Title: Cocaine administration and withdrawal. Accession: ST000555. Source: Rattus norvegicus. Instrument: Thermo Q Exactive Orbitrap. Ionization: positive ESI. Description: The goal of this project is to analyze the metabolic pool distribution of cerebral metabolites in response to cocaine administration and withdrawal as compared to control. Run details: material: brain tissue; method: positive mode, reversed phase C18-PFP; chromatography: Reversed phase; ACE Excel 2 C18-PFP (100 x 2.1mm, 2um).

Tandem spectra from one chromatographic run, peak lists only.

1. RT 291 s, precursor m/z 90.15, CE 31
mass_to_charge: [58.08, 61.18, 62.08, 72.09, 73.12]
y: [18, 74, 315, 999, 62]

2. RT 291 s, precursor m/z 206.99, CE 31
mass_to_charge: [107.15, 119.09, 123.16, 133.12, 134.11, 135.21, 137.17, 145.03, 147.08, 149.20, 151.18, 161.13, 163.00, 165.11, 171.13, 173.95, 175.01, 178.10, 179.15, 188.22, 189.11, 192.01]
y: [77, 43, 49, 70, 85, 216, 43, 46, 334, 252, 159, 255, 42, 69, 104, 626, 210, 58, 943, 201, 999, 52]

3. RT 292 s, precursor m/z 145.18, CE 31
mass_to_charge: [85.11, 86.09, 99.06, 101.02, 103.06, 127.04]
y: [999, 60, 21, 14, 49, 429]

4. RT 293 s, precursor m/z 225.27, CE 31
mass_to_charge: [83.15, 100.11, 101.10, 123.14, 133.15, 143.10, 165.12, 197.10, 207.18, 210.27]
y: [36, 999, 34, 10, 23, 66, 13, 22, 34, 16]

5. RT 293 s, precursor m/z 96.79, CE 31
mass_to_charge: [55.14, 57.10, 68.05, 69.15, 79.20]
y: [522, 48, 62, 999, 140]

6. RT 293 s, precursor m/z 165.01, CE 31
mass_to_charge: [118.02, 123.14, 132.01, 133.12, 134.00, 147.09, 150.87]
y: [24, 11, 153, 999, 60, 15, 11]

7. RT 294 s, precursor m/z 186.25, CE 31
mass_to_charge: [57.13, 71.13, 85.10, 99.12, 110.07, 111.15, 113.11, 123.16, 126.17, 139.18, 140.18, 143.14, 149.13, 151.23, 153.02, 153.96, 155.18, 157.21, 167.05, 168.22, 169.14, 170.08]
y: [763, 999, 594, 95, 902, 98, 70, 76, 87, 133, 98, 83, 60, 68, 237, 247, 65, 99, 763, 440, 592, 69]

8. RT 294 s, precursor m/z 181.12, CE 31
mass_to_charge: [132.31, 133.14, 134.16, 135.13, 136.12, 138.24, 148.33, 149.00, 152.17, 160.93, 162.01, 163.08, 164.18]
y: [61, 619, 999, 241, 22, 18, 13, 91, 13, 25, 38, 61, 12]

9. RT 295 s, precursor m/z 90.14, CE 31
mass_to_charge: [57.21, 58.13, 60.48, 61.86, 72.12, 73.09, 90.27]
y: [18, 30, 42, 357, 999, 70, 38]

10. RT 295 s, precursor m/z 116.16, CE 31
mass_to_charge: [70.09, 84.05, 88.12, 97.06, 98.06, 116.08]
y: [999, 58, 12, 15, 11, 13]

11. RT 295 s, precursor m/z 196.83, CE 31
mass_to_charge: [94.20, 95.15, 109.24, 123.07, 127.17, 135.20, 137.09, 138.13, 140.14, 141.18, 150.13, 151.23, 152.12, 153.11, 154.07, 155.18, 163.99, 165.10, 168.17, 169.19, 178.09, 179.09]
y: [74, 133, 91, 239, 84, 75, 299, 86, 103, 154, 690, 431, 82, 75, 525, 98, 785, 209, 123, 153, 619, 999]

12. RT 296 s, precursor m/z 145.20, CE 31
mass_to_charge: [85.12, 86.12, 99.15, 103.12, 127.08]
y: [999, 60, 21, 49, 465]

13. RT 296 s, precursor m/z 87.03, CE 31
mass_to_charge: [55.12, 57.15, 59.22, 69.07]
y: [139, 28, 15, 999]

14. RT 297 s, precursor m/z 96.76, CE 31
mass_to_charge: [55.08, 67.19, 68.16, 69.15, 79.05, 97.04]
y: [999, 48, 31, 906, 585, 117]

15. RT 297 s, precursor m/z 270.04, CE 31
mass_to_charge: [223.04, 237.04, 238.04, 251.16, 253.15]
y: [15, 35, 11, 51, 999]

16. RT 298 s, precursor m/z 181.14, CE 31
mass_to_charge: [116.10, 132.32, 133.16, 134.14, 135.11, 136.17, 138.20, 149.00, 152.15, 160.97, 162.02, 163.08, 164.08]
y: [10, 52, 649, 999, 260, 21, 19, 86, 11, 22, 49, 71, 16]

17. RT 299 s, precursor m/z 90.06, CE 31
mass_to_charge: [56.79, 58.07, 61.13, 61.91, 72.06, 73.21, 90.23]
y: [10, 34, 135, 370, 999, 41, 24]

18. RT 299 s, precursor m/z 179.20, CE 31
mass_to_charge: [67.15, 69.17, 81.11, 83.17, 93.20, 95.09, 96.15, 105.07, 109.07, 110.09, 111.09, 119.09, 121.11, 123.03, 132.09, 133.21, 134.12, 135.09, 137.19, 151.20, 161.15, 179.23]
y: [50, 81, 192, 106, 48, 670, 38, 198, 999, 54, 33, 345, 150, 364, 41, 175, 41, 192, 100, 35, 346, 38]

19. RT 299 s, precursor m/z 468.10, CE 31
mass_to_charge: [377.51, 383.32, 384.24, 391.69, 393.23, 395.27, 407.13, 407.85, 408.73, 411.53, 420.93, 423.23, 424.22, 431.33, 435.14, 436.35, 437.23, 439.29, 449.29, 450.16, 451.10, 458.71]
y: [75, 448, 83, 103, 299, 76, 129, 158, 80, 83, 172, 134, 105, 99, 243, 247, 118, 125, 480, 359, 999, 508]

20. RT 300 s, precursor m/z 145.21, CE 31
mass_to_charge: [85.13, 86.12, 99.16, 101.06, 103.16, 127.06]
y: [999, 70, 17, 15, 53, 480]

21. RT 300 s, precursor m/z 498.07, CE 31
mass_to_charge: [273.69, 330.21, 395.03, 423.31, 430.29, 431.02, 451.12, 452.17, 453.48, 461.26, 465.23, 466.26, 467.20, 469.29, 470.82, 474.40, 475.52, 479.33, 480.33, 481.43, 488.60, 498.05]
y: [187, 184, 255, 427, 315, 389, 581, 582, 312, 307, 680, 484, 281, 405, 194, 305, 184, 999, 731, 383, 593, 185]

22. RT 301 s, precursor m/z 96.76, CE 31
mass_to_charge: [55.09, 68.87, 79.14]
y: [999, 649, 167]

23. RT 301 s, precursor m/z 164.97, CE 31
mass_to_charge: [132.09, 132.98, 134.00, 150.93]
y: [62, 999, 17, 12]

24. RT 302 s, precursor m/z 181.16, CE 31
mass_to_charge: [116.05, 132.17, 133.19, 134.13, 135.10, 136.12, 149.03, 152.12, 160.96, 162.03, 163.08, 164.17]
y: [11, 42, 693, 999, 256, 16, 71, 10, 24, 43, 67, 18]

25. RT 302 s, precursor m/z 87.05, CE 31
mass_to_charge: [55.07, 57.20, 69.13]
y: [676, 95, 999]

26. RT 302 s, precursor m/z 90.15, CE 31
mass_to_charge: [58.24, 59.72, 61.09, 61.96, 72.13, 73.14, 90.13]
y: [57, 20, 85, 374, 999, 52, 16]

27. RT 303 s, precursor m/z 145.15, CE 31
mass_to_charge: [85.11, 86.10, 99.18, 103.08, 127.02]
y: [999, 62, 18, 43, 431]

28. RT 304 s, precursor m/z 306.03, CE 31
mass_to_charge: [145.10, 213.14, 216.51, 217.23, 245.11, 247.23, 248.24, 249.33, 259.19, 261.03, 263.13, 269.00, 270.35, 271.20, 272.94, 274.25, 275.11, 277.04, 277.98, 278.96, 287.09, 288.85]
y: [77, 26, 46, 25, 34, 30, 24, 36, 59, 40, 57, 39, 30, 191, 148, 37, 49, 70, 28, 25, 218, 999]

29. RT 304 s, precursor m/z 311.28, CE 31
mass_to_charge: [167.16, 177.15, 219.26, 236.18, 237.15, 251.30, 255.26, 265.17, 267.07, 274.88, 278.22, 279.10, 280.10, 281.13, 282.88, 292.54, 293.31, 294.32, 295.25, 296.30, 298.77, 311.20]
y: [999, 87, 154, 76, 205, 102, 115, 101, 153, 220, 473, 564, 198, 262, 94, 341, 915, 119, 80, 110, 92, 205]

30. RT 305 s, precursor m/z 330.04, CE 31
mass_to_charge: [251.03, 253.06, 283.11, 285.29, 295.13, 297.03, 298.19, 301.21, 311.20, 312.49, 313.23]
y: [10, 21, 33, 11, 999, 27, 13, 12, 30, 50, 31]

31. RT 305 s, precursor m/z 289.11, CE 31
mass_to_charge: [100.15, 118.11, 119.25, 144.04, 144.97, 231.07, 242.06, 243.14, 245.03, 246.21, 256.33, 257.13, 261.09, 270.25, 271.18]
y: [29, 112, 11, 89, 40, 11, 14, 29, 12, 10, 17, 39, 16, 999, 243]

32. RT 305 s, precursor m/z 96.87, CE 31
mass_to_charge: [55.30, 69.20]
y: [599, 999]

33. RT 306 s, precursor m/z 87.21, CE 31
mass_to_charge: [55.09, 56.55, 57.19, 59.12, 69.18, 70.23, 87.22]
y: [999, 25, 81, 17, 831, 12, 19]

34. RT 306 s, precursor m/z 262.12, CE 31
mass_to_charge: [161.18, 185.23, 189.25, 191.13, 201.03, 203.22, 205.19, 215.16, 216.20, 217.20, 218.23, 219.20, 228.95, 229.95, 230.96, 233.00, 234.06, 243.13, 244.08, 245.11, 247.92, 262.28]
y: [132, 129, 176, 319, 282, 250, 216, 370, 208, 283, 198, 343, 435, 537, 127, 847, 260, 999, 449, 357, 394, 399]

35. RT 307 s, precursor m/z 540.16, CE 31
mass_to_charge: [282.51, 309.62, 372.61, 379.11, 399.62, 457.02, 467.36, 484.34, 492.88, 493.57, 494.29, 495.03, 496.66, 507.25, 508.47, 509.25, 511.11, 521.24, 522.52, 523.22, 527.26, 529.39]
y: [88, 72, 76, 71, 76, 85, 71, 72, 97, 71, 86, 97, 85, 362, 127, 199, 123, 298, 501, 999, 114, 86]

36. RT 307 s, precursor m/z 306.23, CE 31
mass_to_charge: [144.38, 145.00, 216.76, 287.21, 288.88]
y: [13, 67, 54, 19, 999]

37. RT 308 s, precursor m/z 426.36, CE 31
mass_to_charge: [149.28, 153.18, 157.06, 163.13, 167.17, 177.20, 181.12, 195.25, 209.21, 227.06, 241.16, 247.30, 255.10, 265.23, 269.16, 283.14, 297.25, 311.25, 345.33, 367.19, 368.26, 408.43]
y: [205, 185, 208, 272, 154, 151, 219, 179, 165, 210, 159, 798, 225, 999, 404, 473, 396, 348, 613, 874, 122, 183]

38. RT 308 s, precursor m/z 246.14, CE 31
mass_to_charge: [84.18, 156.17, 189.20, 191.01, 199.06, 200.06, 200.97, 202.05, 203.11, 211.16, 213.04, 214.19, 215.06, 217.08, 218.06, 219.09, 227.14, 228.15, 229.15, 231.10, 232.10, 237.64]
y: [59, 133, 47, 43, 151, 122, 104, 59, 131, 56, 107, 89, 152, 100, 52, 70, 289, 522, 999, 44, 40, 60]

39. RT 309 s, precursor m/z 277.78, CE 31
mass_to_charge: [161.10, 177.01, 201.13, 202.19, 203.19, 217.13, 219.14, 220.42, 221.29, 231.11, 233.12, 234.45, 235.22, 236.23, 241.22, 242.25, 244.97, 246.08, 249.07, 250.06, 259.16, 260.09]
y: [63, 56, 491, 67, 81, 107, 350, 116, 111, 133, 105, 105, 358, 77, 395, 63, 323, 83, 109, 53, 999, 324]

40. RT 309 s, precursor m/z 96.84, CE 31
mass_to_charge: [55.22, 67.23, 67.87, 68.96, 78.56, 79.34, 97.12]
y: [999, 55, 84, 429, 43, 188, 72]

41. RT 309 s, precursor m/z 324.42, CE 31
mass_to_charge: [100.08, 113.14, 128.16, 207.19, 220.24, 221.22, 235.26, 239.22, 243.26, 244.21, 245.24, 258.32, 261.26, 262.24, 280.32, 286.23, 287.32, 288.34, 304.46, 305.36, 306.33, 307.31]
y: [384, 98, 45, 51, 41, 113, 55, 65, 45, 79, 36, 56, 55, 64, 91, 75, 202, 187, 41, 335, 999, 153]

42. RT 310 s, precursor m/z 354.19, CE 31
mass_to_charge: [103.09, 119.12, 163.23, 174.26, 174.95, 335.36, 336.64]
y: [836, 22, 16, 164, 999, 17, 331]

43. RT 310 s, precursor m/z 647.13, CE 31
mass_to_charge: [283.14, 323.27, 324.33, 349.21, 423.55, 492.44, 493.50, 506.90, 583.31, 586.68, 600.04, 601.48, 602.49, 613.83, 614.79, 615.58, 625.85, 627.61, 628.41, 629.25, 637.15, 646.78]
y: [120, 689, 575, 347, 106, 999, 228, 126, 97, 99, 120, 168, 95, 148, 246, 321, 109, 123, 412, 391, 103, 134]

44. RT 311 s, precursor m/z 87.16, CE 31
mass_to_charge: [55.11, 57.17, 59.11, 69.18, 87.26]
y: [999, 119, 24, 805, 23]

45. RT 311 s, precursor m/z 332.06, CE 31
mass_to_charge: [191.17, 297.11, 299.11, 313.22, 314.28, 315.12]
y: [15, 999, 19, 26, 21, 38]

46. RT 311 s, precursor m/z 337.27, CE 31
mass_to_charge: [185.27, 196.88, 209.12, 233.24, 256.12, 263.21, 264.16, 265.25, 291.25, 292.47, 293.66, 301.21, 302.05, 303.20, 304.82, 305.51, 309.04, 318.35, 319.23, 320.15, 322.34, 337.25]
y: [76, 65, 58, 54, 72, 429, 157, 127, 229, 81, 66, 195, 64, 52, 545, 92, 103, 148, 999, 254, 56, 118]

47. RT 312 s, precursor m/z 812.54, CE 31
mass_to_charge: [403.25, 506.33, 524.48, 528.47, 546.22, 552.57, 578.49, 593.53, 629.84, 700.61, 766.74, 768.73, 776.49, 778.35, 779.69, 780.66, 781.32, 792.69, 793.55, 794.94, 796.21, 812.65]
y: [81, 460, 697, 999, 131, 81, 75, 73, 133, 83, 108, 334, 131, 69, 77, 114, 104, 207, 149, 175, 130, 84]

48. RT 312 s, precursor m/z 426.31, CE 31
mass_to_charge: [345.36, 355.29, 373.19, 381.05, 390.37, 391.10, 393.18, 395.17, 407.51, 409.09]
y: [29, 203, 999, 25, 35, 113, 11, 12, 11, 10]

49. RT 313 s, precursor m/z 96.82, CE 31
mass_to_charge: [55.18, 69.22, 79.24]
y: [999, 747, 83]

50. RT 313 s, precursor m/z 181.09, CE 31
mass_to_charge: [116.11, 117.28, 132.10, 133.12, 134.11, 135.12, 136.09, 138.20, 149.09, 160.95, 162.01, 163.07, 164.07]
y: [145, 13, 39, 671, 999, 190, 11, 14, 27, 20, 46, 86, 13]

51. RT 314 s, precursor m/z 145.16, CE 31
mass_to_charge: [85.10, 86.15, 98.26, 99.11, 103.10, 127.04]
y: [999, 62, 12, 15, 47, 424]

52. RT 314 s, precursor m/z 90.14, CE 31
mass_to_charge: [54.97, 57.13, 58.24, 59.42, 61.43, 62.13, 72.04, 73.09]
y: [38, 32, 31, 18, 278, 283, 999, 60]

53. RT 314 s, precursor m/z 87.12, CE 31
mass_to_charge: [55.09, 57.12, 59.02, 69.14, 87.20]
y: [999, 98, 14, 853, 21]

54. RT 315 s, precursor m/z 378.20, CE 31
mass_to_charge: [144.51, 145.17, 216.67, 288.44, 289.08, 360.89]
y: [54, 213, 172, 49, 270, 999]

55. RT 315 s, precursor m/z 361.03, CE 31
mass_to_charge: [209.14, 223.16, 265.14, 268.75, 287.28, 300.11, 302.85, 309.16, 311.34, 314.05, 315.22, 316.37, 317.24, 318.18, 329.14, 331.99, 332.99, 342.30, 343.20, 355.23, 357.19, 361.29]
y: [357, 320, 309, 443, 502, 256, 268, 409, 319, 302, 412, 619, 381, 299, 815, 259, 352, 635, 999, 258, 520, 857]

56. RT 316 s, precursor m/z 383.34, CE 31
mass_to_charge: [144.73, 146.24, 162.21, 170.20, 217.99, 271.27, 278.06, 293.26, 311.14, 326.32, 327.16, 327.96, 337.25, 338.34, 347.13, 347.80, 351.22, 364.01, 365.11, 365.92, 368.85, 383.35]
y: [49, 46, 58, 118, 69, 60, 112, 144, 53, 101, 308, 58, 187, 120, 73, 61, 90, 90, 999, 75, 71, 288]

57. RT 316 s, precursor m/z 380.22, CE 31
mass_to_charge: [145.01, 146.03, 216.16, 216.77, 217.68, 289.08, 289.99, 290.98, 361.92, 363.03]
y: [114, 57, 11, 47, 70, 99, 176, 12, 999, 53]

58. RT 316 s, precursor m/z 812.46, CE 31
mass_to_charge: [469.04, 506.49, 524.52, 528.53, 551.29, 560.09, 577.13, 596.68, 615.53, 621.55, 629.52, 636.90, 670.71, 688.57, 721.49, 751.04, 751.94, 763.65, 775.07, 779.81, 789.35, 795.03]
y: [145, 427, 866, 999, 281, 196, 284, 151, 202, 145, 214, 204, 323, 171, 136, 234, 290, 180, 389, 318, 288, 260]

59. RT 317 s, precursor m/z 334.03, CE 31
mass_to_charge: [191.28, 226.11, 231.14, 249.13, 255.42, 257.18, 273.15, 275.05, 276.97, 287.05, 288.16, 289.22, 291.01, 299.20, 301.07, 302.25, 303.09, 305.23, 307.23, 315.21, 316.19, 317.35]
y: [155, 169, 177, 210, 154, 148, 176, 220, 214, 633, 186, 186, 252, 150, 681, 337, 198, 558, 168, 999, 201, 158]

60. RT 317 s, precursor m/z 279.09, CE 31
mass_to_charge: [149.07, 204.86, 219.25, 221.33, 222.10, 261.26]
y: [263, 999, 27, 16, 11, 11]

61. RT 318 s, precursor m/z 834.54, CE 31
mass_to_charge: [651.49, 775.41, 776.47]
y: [115, 999, 17]

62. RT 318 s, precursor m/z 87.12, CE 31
mass_to_charge: [55.08, 57.16, 59.09, 69.07, 87.04]
y: [999, 91, 14, 728, 20]

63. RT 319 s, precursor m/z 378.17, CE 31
mass_to_charge: [144.38, 145.02, 215.49, 216.67, 288.34, 289.06, 359.38, 360.43, 361.05]
y: [50, 274, 25, 187, 45, 365, 15, 239, 999]
